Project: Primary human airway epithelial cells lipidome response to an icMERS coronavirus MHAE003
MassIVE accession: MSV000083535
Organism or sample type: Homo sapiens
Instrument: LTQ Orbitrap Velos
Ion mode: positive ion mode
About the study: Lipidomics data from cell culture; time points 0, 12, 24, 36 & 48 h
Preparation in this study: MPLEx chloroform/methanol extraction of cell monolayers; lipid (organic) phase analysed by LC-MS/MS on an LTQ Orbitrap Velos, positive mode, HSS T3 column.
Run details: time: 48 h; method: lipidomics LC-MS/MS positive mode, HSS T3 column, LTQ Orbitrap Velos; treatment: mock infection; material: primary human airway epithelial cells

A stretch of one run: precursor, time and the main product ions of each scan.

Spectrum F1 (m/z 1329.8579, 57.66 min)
strong (>30%): 1039.1155
medium (5-30%): 1312.5627 1127.1995 762.8180 761.9897 760.8758
weak (<5%): 1188.3485 964.7065 919.0592

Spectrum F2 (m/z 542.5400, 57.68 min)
strong (>30%): 524.5302
medium (5-30%): 523.5259 506.5212 303.3080 286.3010 285.2979 284.2945 268.2903 267.2873 266.2837 258.2701 257.2664 256.2625

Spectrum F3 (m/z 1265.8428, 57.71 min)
strong (>30%): 1247.9928 1210.5730 1191.8164 1171.0122 1063.1143 975.0604 956.4103 826.7203 813.2023 650.9102 582.5856 563.8173 480.6743
medium (5-30%): 1167.2129 968.4606 814.7745 794.9999 769.2612

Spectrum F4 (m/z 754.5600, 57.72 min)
strong (>30%): 736.8223 392.4034 391.4232 390.4149
medium (5-30%): 365.4261 364.4238 363.4334
weak (<5%): 735.9407 393.1544

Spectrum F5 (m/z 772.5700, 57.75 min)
strong (>30%): 631.7758
medium (5-30%): 630.8096 629.8212 184.1405

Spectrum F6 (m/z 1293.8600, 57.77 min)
strong (>30%): 1276.2465 1250.2747 1232.6803 1037.4569 839.0775 725.7918
medium (5-30%): 1265.8018 1234.1991 1155.6630 1008.1248 1007.2402 1003.3083 812.9995 733.8875 691.6197 552.9330 445.4077 340.6982

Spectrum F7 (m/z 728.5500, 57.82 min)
strong (>30%): 709.8198 587.7842 365.4444
medium (5-30%): 710.8092 392.4677 391.4721 390.4771 389.4539 366.4252

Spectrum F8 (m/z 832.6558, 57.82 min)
strong (>30%): 494.3385 396.3618 246.0885 184.0731
medium (5-30%): 339.2891 309.2787 269.2472 248.1046 185.0766

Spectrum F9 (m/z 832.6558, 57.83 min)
strong (>30%): 814.8593 494.4921
medium (5-30%): 773.7268 246.1721

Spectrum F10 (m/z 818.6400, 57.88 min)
strong (>30%): 184.0732
medium (5-30%): 759.5308 635.5345 633.5773 146.9818
weak (<5%): 613.5491 104.1073

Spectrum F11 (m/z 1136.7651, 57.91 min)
strong (>30%): 1120.1971 1119.0475 1105.2361 1007.2062 994.9542 549.6732
medium (5-30%): 809.9907 784.2114 764.7815 745.8326 652.8696 650.9888 615.7532 508.2175 444.6985 425.3838 394.7404 362.3250

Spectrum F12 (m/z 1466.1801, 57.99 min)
strong (>30%): 746.8226 745.8308 744.8456 721.8459 720.8517
medium (5-30%): 1406.5300 928.9303 927.9348 904.9531 903.8090 760.8801 759.8177 758.8013 735.8146 734.8396 722.8135
weak (<5%): 929.9987 720.0105

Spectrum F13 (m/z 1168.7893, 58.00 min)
strong (>30%): 1007.0554 682.9638 510.6816
medium (5-30%): 1150.9919 1125.0573 1115.6372 1093.2196 928.9171 844.9796 844.0737 826.9655 825.7706 801.1669 760.9662 724.9489 664.9442 608.6371 584.7875

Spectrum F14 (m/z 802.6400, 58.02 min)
strong (>30%): 744.8837 184.1477
medium (5-30%): 784.8724 741.8351 661.8887 617.8112 499.5464 186.1646 185.1400
weak (<5%): 603.8513

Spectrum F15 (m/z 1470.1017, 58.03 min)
strong (>30%): 184.0730
medium (5-30%): 1371.6741 1298.0723 1263.5590 1205.3212 1083.1078 1048.9326 957.1095 655.2820 603.5294 504.8165 494.3663 327.3111 273.1744 236.7359 186.0770 185.0759 94.9486

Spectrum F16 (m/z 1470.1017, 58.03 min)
strong (>30%): 744.8680 726.7125 603.7371
medium (5-30%): 967.1655 744.2284 722.8843 364.3997
weak (<5%): 748.8973 629.7184

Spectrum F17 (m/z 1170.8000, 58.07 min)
strong (>30%): 1153.4323 1139.0841 1073.6367 1009.1134 893.4520 847.0167 682.9336 582.4635 553.7640 408.3631
medium (5-30%): 1093.3730 832.9163 733.0077 683.9513 667.6940 447.0523 297.3458 225.9200

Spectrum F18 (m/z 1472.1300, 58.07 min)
strong (>30%): 746.8947 745.8945 744.9115 727.9164 726.8446 605.8076 604.8423 603.7634
medium (5-30%): 1331.5708 969.2263 968.3448 770.8229 744.2032 728.8888 656.0399 629.8269 586.8958 365.4139

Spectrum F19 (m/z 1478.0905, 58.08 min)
strong (>30%): 975.1732 752.8602 726.7690
medium (5-30%): 773.1181 760.9459 758.8119 746.8633 745.9274 744.8888 734.8765 733.7659 732.8420 720.9221 718.8797 611.7527 585.8735 390.4296 364.4111

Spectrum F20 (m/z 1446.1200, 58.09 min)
strong (>30%): 770.8308 629.7521
medium (5-30%): 993.3153 769.9302 768.8400 720.8721 676.8541 603.7404 578.8729
weak (<5%): 630.9392 579.8265

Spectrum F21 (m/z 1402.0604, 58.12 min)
strong (>30%): 726.7030 676.7057
medium (5-30%): 948.9640 898.9962 585.7614 535.6753 363.4339

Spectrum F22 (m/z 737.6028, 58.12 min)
strong (>30%): 662.7864 540.6665
medium (5-30%): 422.6993 316.3698
weak (<5%): 705.8035 482.5387 184.2324

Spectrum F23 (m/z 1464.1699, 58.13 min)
strong (>30%): 744.8059 720.8183
medium (5-30%): 1405.5464 927.9572 758.8319 746.8199 745.8229 734.8420 719.9122 718.7473
weak (<5%): 903.9420

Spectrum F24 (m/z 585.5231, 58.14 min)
strong (>30%): 568.7769 530.6022
medium (5-30%): 567.8120 550.7744 529.7350 494.7914 474.5679 441.6882 428.6733 427.6752
weak (<5%): 567.0981 512.7431 484.8013 442.6517 426.7263 395.7024

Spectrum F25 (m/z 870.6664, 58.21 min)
strong (>30%): 184.0730
medium (5-30%): 685.6099 309.2778 307.2635
weak (<5%): 104.1068 95.0850

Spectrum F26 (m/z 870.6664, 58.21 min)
strong (>30%): 685.8408
medium (5-30%): 812.8794 615.8402 614.9069
weak (<5%): 676.6917 184.1351

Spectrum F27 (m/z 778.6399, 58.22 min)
strong (>30%): 390.4557
medium (5-30%): 760.8627 637.8238 388.4521

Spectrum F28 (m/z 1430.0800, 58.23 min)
strong (>30%): 728.7374 727.7869 726.7571 704.8024 703.8289 702.7413 364.3444
medium (5-30%): 976.3230 951.1663 950.0764 927.1000 926.1105 753.8652 587.8233 585.7976 390.3584 365.3681 340.4127

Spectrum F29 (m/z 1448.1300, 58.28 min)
strong (>30%): 746.8154 745.8945 744.8502 703.9266 605.8152 604.7846 603.7836 504.5603
medium (5-30%): 1408.9037 969.3599 968.1538 771.9907 743.9808 704.9319 702.8604 630.7853 629.8472 339.3785

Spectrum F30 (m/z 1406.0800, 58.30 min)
strong (>30%): 927.0974 704.8345 703.7346 702.7023 364.3904
medium (5-30%): 926.2054 925.1283 685.8953 563.7764 562.7336 561.7583 366.4468 365.4052
weak (<5%): 686.8472
